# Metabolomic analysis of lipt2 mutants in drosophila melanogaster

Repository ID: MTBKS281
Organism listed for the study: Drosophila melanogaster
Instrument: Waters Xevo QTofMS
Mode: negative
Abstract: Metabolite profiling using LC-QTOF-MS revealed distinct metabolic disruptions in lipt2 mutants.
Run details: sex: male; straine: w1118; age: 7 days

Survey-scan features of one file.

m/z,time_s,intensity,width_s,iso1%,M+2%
134.868,1062,1.1e1,11,-,-
228.946,1062,9.1e0,7,-,-
217.962,1062,9.1e0,5,-,-
316.884,1062,4.6e0,6,-,-
132.871,1063,1.1e1,7,-,-
192.957,1063,9.1e0,17,-,-
179.013,1064,1.4e1,8,-,-
209.919,1064,3.0e0,6,-,-
249.010,1064,2.0e0,10,-,-
240.966,1064,3.5e1,7,-,-
157.995,1064,8.1e0,4,-,-
186.958,1064,4.6e0,4,-,-
188.973,1065,8.1e0,11,-,-
132.948,1066,1.8e1,5,-,-
118.932,1066,1.3e1,11,-,-
164.998,1066,7.1e0,4,-,-
158.987,1066,1.5e1,6,-,-
291.994,1066,9.9e0,5,-,-
92.926,1066,6.1e0,8,-,-
104.950,1066,5.6e0,6,-,-
244.966,1068,1.4e1,11,-,-
299.012,1068,4.1e0,4,-,-
142.023,1069,8.1e0,5,-,-
132.945,1069,1.9e1,3,-,-
89.025,1069,1.0e1,10,-,-
220.919,1069,8.8e0,10,-,-
217.958,1069,7.4e0,6,-,-
263.029,1069,7.1e0,6,-,-
220.924,1070,1.1e1,6,-,-
422.916,1070,7.1e0,4,-,-
269.952,1070,3.2e0,6,-,-
110.898,1071,1.0e1,9,-,-
118.973,1071,6.1e0,7,-,-
120.929,1071,5.1e0,15,-,-
244.961,1071,1.6e1,5,-,-
216.924,1071,1.4e1,8,-,-
119.037,1071,9.1e0,11,-,-
340.938,1071,6.4e0,5,-,-
396.874,1071,5.1e0,6,-,-
228.955,1072,4.1e0,10,-,-
70.945,1073,3.0e0,7,-,-
242.966,1074,1.8e1,4,-,-
352.940,1074,8.1e0,8,-,-
201.023,1074,3.0e0,8,-,-
104.953,1074,3.0e0,6,-,-
207.007,1075,1.7e1,8,-,-
217.963,1075,9.5e0,7,-,-
249.014,1075,4.1e0,6,-,-
70.945,1075,3.0e0,7,-,-
221.023,1076,2.4e1,4,-,-
132.867,1076,8.1e0,7,-,-
339.067,1076,3.0e0,3,-,-
118.930,1077,1.5e1,3,-,-
142.018,1077,8.1e0,4,-,-
198.978,1077,4.1e0,3,-,-
231.973,1078,1.6e1,6,-,-
189.949,1078,5.1e0,8,-,-
92.926,1078,7.1e0,3,-,-
123.904,1078,2.0e0,4,-,-
164.998,1080,7.1e0,14,-,-
233.978,1080,3.4e0,8,-,-
112.897,1080,3.0e0,3,-,-
134.947,1080,1.0e1,10,-,-
340.947,1080,4.1e0,6,-,-
221.023,1081,3.2e1,6,-,-
292.974,1081,5.1e0,6,-,-
158.986,1082,1.4e1,12,-,-
157.992,1082,1.2e1,24,-,-
60.017,1082,2.0e0,5,-,-
291.990,1083,1.0e1,6,-,-
188.974,1083,7.1e0,11,-,-
202.990,1084,2.1e1,8,-,-
182.073,1084,6.1e0,13,-,-
312.925,1084,6.1e0,10,-,-
104.952,1084,2.0e0,6,-,-
179.011,1085,1.7e1,7,-,-
108.902,1085,1.2e1,9,-,-
117.930,1085,5.1e0,6,-,-
89.025,1086,7.9e0,13,-,-
217.959,1086,5.4e0,6,-,-
114.940,1086,3.0e0,10,-,-
118.970,1087,1.0e1,8,-,-
182.082,1087,5.1e0,8,-,-
128.960,1087,1.6e1,15,-,-
231.978,1088,1.6e1,13,-,-
102.955,1088,4.1e0,5,-,-
408.887,1088,4.1e0,6,-,-
114.058,1088,3.0e0,5,-,-
105.021,1088,3.0e0,6,-,-
249.973,1089,2.5e1,7,-,-
314.972,1089,1.0e1,4,-,-
320.993,1089,6.1e0,12,-,-
534.897,1090,7.1e0,7,-,-
436.920,1090,7.1e0,9,-,-
352.939,1090,8.1e0,9,-,-
119.030,1090,8.1e0,6,-,-
299.006,1090,7.1e0,4,-,-
420.952,1092,8.1e0,6,-,-
208.994,1092,7.1e0,7,-,-
240.967,1093,2.7e1,8,-,-
128.957,1093,1.4e1,6,-,-
132.868,1094,3.0e0,4,-,-
202.985,1095,2.0e1,11,-,-
118.931,1095,1.4e1,15,-,-
144.973,1095,7.7e0,7,-,-
178.940,1095,6.1e0,4,-,-
249.976,1095,2.1e1,7,-,-
202.988,1096,2.0e1,10,-,-
94.928,1096,5.1e0,10,-,-
270.973,1096,3.0e0,7,-,-
223.020,1097,1.3e1,5,-,-
207.008,1097,1.0e1,7,-,-
142.022,1097,8.1e0,8,-,-
89.025,1097,6.0e0,11,-,-
242.966,1097,1.5e1,17,-,-
235.959,1097,7.1e0,11,-,-
108.905,1099,1.2e1,6,-,-
128.958,1100,1.4e1,4,-,-
158.931,1100,1.1e1,6,-,-
72.943,1100,3.0e0,4,-,-
179.014,1102,1.5e1,12,-,-
217.050,1102,1.3e1,8,-,-
157.995,1102,1.1e1,8,-,-
192.961,1103,1.1e1,13,-,-
238.997,1103,1.1e1,8,-,-
223.023,1104,1.2e1,6,-,-
144.972,1104,9.4e0,9,-,-
189.958,1104,6.6e0,8,-,-
322.962,1104,1.0e1,5,-,-
218.924,1104,9.2e0,6,-,-
182.956,1104,7.1e0,5,-,-
240.971,1106,2.2e1,9,-,-
104.951,1106,4.1e0,3,-,-
92.932,1107,9.1e0,3,-,-
263.034,1107,5.1e0,6,-,-
235.959,1108,1.1e1,7,-,-
242.970,1109,1.2e1,6,-,-
134.865,1109,4.1e0,8,-,-
221.019,1111,1.4e1,10,-,-
352.945,1111,1.2e1,8,-,-
299.000,1111,1.1e1,7,-,-
114.056,1111,4.1e0,8,-,-
132.945,1111,3.1e1,20,-,-
143.972,1111,5.1e0,15,-,-
120.928,1111,4.1e0,8,-,-
112.891,1112,4.1e0,5,-,-
241.090,1113,4.1e0,7,-,-
192.956,1113,1.2e1,18,-,-
244.967,1113,9.1e0,8,-,-
238.995,1113,8.8e0,5,-,-
125.045,1113,7.1e0,3,-,-
556.833,1113,3.0e0,7,-,-
142.019,1115,9.4e0,11,-,-
158.934,1115,8.9e0,7,-,-
158.987,1116,1.7e1,3,-,-
217.049,1116,1.5e1,9,-,-
231.974,1116,1.0e1,13,-,-
114.935,1116,7.9e0,11,-,-
226.956,1116,6.1e0,13,-,-
207.003,1116,6.1e0,7,-,-
207.932,1116,5.1e0,8,-,-
192.964,1117,9.1e0,4,-,-
352.938,1117,5.1e0,7,-,-
314.978,1118,7.1e0,4,-,-
226.946,1118,3.0e0,5,-,-
134.945,1118,1.8e1,11,-,-
249.976,1118,1.4e1,6,-,-
242.960,1118,1.2e1,6,-,-
223.016,1118,9.1e0,6,-,-
188.973,1118,6.1e0,8,-,-
118.929,1119,1.3e1,4,-,-
94.924,1119,8.1e0,10,-,-
154.993,1119,3.0e0,7,-,-
202.987,1120,1.7e1,11,-,-
158.939,1120,1.0e1,7,-,-
194.960,1120,6.1e0,5,-,-
60.017,1120,3.0e0,6,-,-
249.979,1121,1.5e1,3,-,-
244.961,1121,8.0e0,4,-,-
194.866,1121,5.9e0,8,-,-
314.893,1121,5.1e0,4,-,-
236.974,1121,4.1e0,6,-,-
184.831,1121,2.0e0,6,-,-
217.004,1122,3.8e1,22,-,-
94.927,1122,9.1e0,6,-,-
72.944,1122,6.3e0,11,-,-
506.788,1122,3.0e0,4,-,-
216.999,1122,2.9e1,6,-,-
118.974,1122,1.0e1,8,-,-
96.966,1122,2.0e0,7,-,-
117.929,1123,2.1e1,8,-,-
70.945,1123,6.1e0,9,-,-
434.953,1123,5.1e0,6,-,-
292.867,1123,4.1e0,6,-,-
158.991,1125,1.4e1,11,-,-
128.963,1125,1.1e1,8,-,-
322.959,1125,5.1e0,5,-,-
312.923,1126,7.1e0,6,-,-
240.971,1127,1.7e1,7,-,-
336.974,1129,6.1e0,5,-,-
